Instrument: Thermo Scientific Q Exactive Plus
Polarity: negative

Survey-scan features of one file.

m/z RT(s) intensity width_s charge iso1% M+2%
253.0720 434 5.2e5 3 1 12 -
389.1244 434 2.5e5 3 1 17 -
319.0938 434 9.6e4 3 1 19 -
342.2400 435 1.7e5 3 1 17 -
468.2468 436 1.1e5 3 1 26 -
719.1620 437 2.5e5 4 1 43 10
271.1554 437 1.3e5 3 1 16 -
299.1978 437 1.3e5 3 1 16 -
392.1831 437 2.2e5 3 1 21 -
352.0788 439 1.0e6 3 1 15 2
203.0827 439 5.4e5 3 1 13 -
357.0706 439 3.2e5 4 1 17 5
374.0607 439 2.9e5 4 1 14 -
601.1555 439 2.2e5 3 1 32 -
389.0082 439 1.7e5 4 1 22 -
246.0909 439 1.3e5 3 - - -
311.0651 439 1.3e5 4 1 13 -
387.0601 439 1.2e5 3 - - -
223.0614 439 2.1e5 4 1 15 -
343.6469 439 1.5e5 3 2 33 -
663.3082 439 1.1e5 5 1 40 -
203.1291 439 1.0e5 4 - - -
171.0664 439 2.3e5 4 - - -
246.0753 439 1.4e5 8 2 21 -
367.2127 440 1.1e5 4 1 21 -
666.3192 441 1.2e5 3 1 27 -
391.1989 441 9.6e4 3 1 20 -
303.0876 441 1.9e5 3 1 16 -
361.2235 441 1.2e5 10 1 21 -
349.0931 441 1.1e5 3 1 19 -
613.2866 442 3.7e5 3 1 34 9
217.1083 442 4.6e5 3 1 9 -
617.3027 442 2.2e5 10 1 30 9
298.0869 442 1.5e5 3 1 17 -
785.2161 442 1.1e5 3 1 41 12
461.1091 442 1.6e5 3 1 25 -
364.1881 442 1.0e5 3 1 26 -
339.0723 444 2.2e5 4 1 15 -
413.2771 444 1.4e5 3 1 22 -
477.1040 444 9.6e4 3 1 24 -
269.0457 444 2.2e5 4 1 17 -
236.0931 445 3.5e5 4 1 15 -
146.9661 445 3.5e5 10 - - -
679.3759 446 1.1e6 3 1 33 8
696.3661 446 2.0e5 3 1 30 7
693.3555 447 6.3e5 6 1 30 9
371.0388 447 1.1e5 3 1 17 -
366.0469 447 8.2e5 4 - - -
388.0677 447 9.4e4 4 1 22 -
456.2177 447 9.0e4 4 - - -
391.1402 448 2.2e5 4 1 21 -
495.2242 448 1.0e5 3 1 26 -
463.0885 448 9.0e5 3 1 22 4
275.0929 448 4.9e5 3 1 15 -
384.1966 448 3.0e5 3 1 17 -
262.0702 448 2.5e5 5 2 25 -
526.0843 448 2.5e5 3 1 21 6
321.0983 448 1.9e5 3 1 16 -
338.0885 448 1.2e5 3 - - -
333.0619 448 1.0e5 4 1 18 -
585.3258 449 2.0e5 3 1 27 -
367.0500 449 1.8e5 5 1 16 -
272.0544 449 9.0e4 4 - - -
437.2408 450 1.2e5 3 1 22 -
489.1042 451 1.1e5 3 1 23 -
334.1776 451 3.1e5 4 1 16 -
309.0620 451 8.9e4 4 1 20 -
333.0079 453 4.1e5 4 1 15 4
987.5201 453 1.7e5 3 1 54 23
710.3458 453 9.8e4 9 1 33 9
267.0514 453 3.1e5 3 1 15 -
317.1147 453 1.2e5 3 1 18 -
209.0458 453 1.2e5 3 1 11 -
305.0670 454 5.2e5 3 1 16 -
368.0627 454 1.7e5 4 1 21 -
435.1300 454 1.6e5 3 1 23 -
382.1334 455 1.1e5 3 1 24 -
392.1835 455 1.0e5 3 1 22 -
740.3927 457 2.5e5 3 1 33 9
391.1403 457 1.9e5 3 1 21 -
241.1085 457 1.3e5 3 1 11 -
661.3293 458 2.2e5 9 1 29 8
269.0494 458 1.6e5 3 1 12 -
615.3612 458 8.9e4 8 1 37 -
737.3817 459 5.3e5 6 1 36 10
389.1518 459 2.2e5 5 2 46 -
433.0779 460 1.2e6 3 1 21 4
481.2447 460 2.2e5 3 1 27 -
496.0738 460 2.1e5 3 1 21 -
447.2062 460 1.1e5 3 1 23 -
237.0408 461 4.8e5 4 1 12 -
502.2664 461 4.3e5 3 1 27 5
121.0296 461 3.7e5 8 1 8 -
146.9661 461 4.4e5 8 - - -
427.2341 461 1.2e5 3 1 23 -
297.0983 462 5.4e5 3 1 14 -
475.1839 463 1.3e5 3 1 26 -
167.0352 463 1.2e5 4 - - -
315.0150 464 9.8e4 4 1 18 -
279.1241 464 1.5e5 4 1 14 -
